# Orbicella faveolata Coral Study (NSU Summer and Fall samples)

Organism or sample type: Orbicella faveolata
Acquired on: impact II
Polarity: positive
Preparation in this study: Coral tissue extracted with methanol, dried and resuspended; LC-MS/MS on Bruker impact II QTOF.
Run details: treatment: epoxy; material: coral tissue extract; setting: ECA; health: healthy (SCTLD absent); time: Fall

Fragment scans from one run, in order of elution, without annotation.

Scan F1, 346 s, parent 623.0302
125.9913: 14
269.9371: 16
289.9432: 22
290.9281: 13
331.9543: 36
351.9595: 26
393.9706: 59
413.9773: 30
415.9730: 27
455.9887: 39
475.9934: 39
477.9897: 54
540.0063: 100
558.0176: 33

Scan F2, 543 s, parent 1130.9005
70.0644: 3
226.1184: 11
277.1192: 13
380.1813: 22
432.1888: 14
493.2646: 8
616.3047: 7
972.4845: 5
1047.4730: 6
1108.5522: 8
1130.8981: 100

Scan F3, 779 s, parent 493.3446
104.1064: 66
184.0729: 100
196.0726: 15
213.0672: 5
493.3441: 10

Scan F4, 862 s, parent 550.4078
86.0956: 4
104.1066: 14
144.1011: 7
236.1485: 100
550.4061: 68

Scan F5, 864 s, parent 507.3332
86.0958: 11
104.1064: 100
124.9992: 10
184.0728: 35

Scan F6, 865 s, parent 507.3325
86.0958: 11
104.1064: 100
124.9994: 11
184.0729: 37

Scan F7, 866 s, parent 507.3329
86.0958: 10
104.1063: 100
124.9994: 11
184.0726: 36

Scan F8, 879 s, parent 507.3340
86.0957: 11
104.1062: 100
124.9991: 11
184.0724: 37

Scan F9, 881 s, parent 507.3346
86.0958: 11
104.1063: 100
124.9992: 11
184.0727: 39

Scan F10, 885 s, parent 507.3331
86.0956: 12
104.1061: 100
124.9987: 11
184.0723: 38

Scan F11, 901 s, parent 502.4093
81.0692: 4
93.0693: 4
236.1487: 100
361.2736: 31
502.4094: 51

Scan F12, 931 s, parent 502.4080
93.0694: 5
236.1489: 100
361.2733: 44
502.4087: 72

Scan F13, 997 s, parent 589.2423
485.2335: 11
529.2229: 14
587.2274: 4
589.2434: 100

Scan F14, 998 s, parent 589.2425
471.2170: 3
485.2333: 11
529.2219: 14
587.2286: 4
589.2432: 100

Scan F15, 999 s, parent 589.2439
471.2175: 2
485.2320: 10
529.2230: 14
587.2294: 4
589.2429: 100

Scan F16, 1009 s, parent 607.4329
81.0695: 55
93.0690: 70
119.0853: 86
133.1007: 73
147.1159: 52
161.1321: 80
173.1328: 62
184.0732: 100
187.1483: 28
257.1901: 62

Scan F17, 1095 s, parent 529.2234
91.0541: 4
389.2692: 17
456.2306: 21
529.2232: 100

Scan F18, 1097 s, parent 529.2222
91.0539: 5
389.2692: 11
456.2312: 22
529.2218: 100

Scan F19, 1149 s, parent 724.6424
144.1017: 5
184.0740: 17
460.4005: 84
724.6434: 100

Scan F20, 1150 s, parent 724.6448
144.1020: 5
184.0736: 16
460.4001: 80
724.6422: 100

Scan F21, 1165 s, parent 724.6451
144.1023: 5
184.0733: 17
460.3986: 85
724.6420: 100

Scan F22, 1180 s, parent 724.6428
144.1023: 5
184.0732: 21
460.4000: 77
724.6436: 100

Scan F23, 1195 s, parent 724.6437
144.1019: 6
184.0730: 6
460.3988: 100
722.6248: 32
724.6405: 77

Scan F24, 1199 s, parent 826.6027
104.1066: 34
184.0731: 100
823.6374: 6
824.6437: 5
826.5999: 50

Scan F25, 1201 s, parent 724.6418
144.1019: 5
460.3998: 100
722.6277: 48
724.6425: 66

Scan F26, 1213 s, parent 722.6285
104.1065: 7
144.1012: 5
460.3992: 100
720.5400: 7
722.6271: 72

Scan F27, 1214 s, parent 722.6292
104.1063: 7
144.1011: 4
460.3980: 100
720.5378: 7
722.6259: 75

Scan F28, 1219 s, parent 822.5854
104.1065: 100
132.1013: 31
184.0728: 52
820.5682: 12
822.5839: 99

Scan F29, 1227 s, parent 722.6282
104.1073: 6
144.1017: 5
460.4000: 100
720.5414: 7
722.6282: 79

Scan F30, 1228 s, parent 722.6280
104.1071: 7
162.1127: 5
460.4004: 100
720.5433: 5
722.6281: 75

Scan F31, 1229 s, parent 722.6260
104.1069: 5
144.1019: 5
460.3997: 100
720.5392: 5
722.6280: 76

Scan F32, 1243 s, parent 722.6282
104.1069: 39
132.1021: 15
460.3998: 100
722.6280: 73

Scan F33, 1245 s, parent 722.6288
104.1068: 44
132.1018: 14
144.1016: 5
460.4004: 100
722.6286: 64

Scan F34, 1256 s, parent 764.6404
86.0963: 4
184.0734: 100
500.3947: 5
764.6391: 10

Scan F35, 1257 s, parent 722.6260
104.1068: 47
132.1016: 13
162.1124: 5
460.3997: 100
722.6273: 71

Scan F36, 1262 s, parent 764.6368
86.0964: 4
184.0731: 100
500.3956: 5
764.6389: 11

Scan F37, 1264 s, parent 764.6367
86.0961: 3
184.0734: 100
500.3964: 5
764.6396: 13

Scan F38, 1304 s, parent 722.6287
95.0858: 5
162.1124: 8
361.2730: 18
460.4008: 100
722.6284: 92

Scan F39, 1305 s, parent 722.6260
95.0847: 5
361.2738: 15
460.4001: 100
722.6281: 98

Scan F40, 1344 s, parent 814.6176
104.1068: 20
184.0732: 41
276.2682: 4
535.2696: 8
814.6185: 100

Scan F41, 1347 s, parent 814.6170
104.1066: 26
184.0733: 46
276.2685: 5
535.2725: 9
814.6176: 100

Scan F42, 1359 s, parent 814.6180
104.1069: 30
184.0731: 100
276.2684: 5
535.2712: 15
814.6183: 89

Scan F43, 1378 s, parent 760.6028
86.0966: 5
104.1066: 7
184.0733: 100
236.1497: 14
760.6040: 50

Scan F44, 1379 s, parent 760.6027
85.0276: 5
104.1060: 9
184.0731: 100
236.1494: 15
760.6046: 48

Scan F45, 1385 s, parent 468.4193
83.0854: 11
97.1009: 16
123.1167: 3
468.4192: 100

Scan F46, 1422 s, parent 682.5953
85.0277: 100
97.1005: 5
144.1021: 11
682.5971: 97
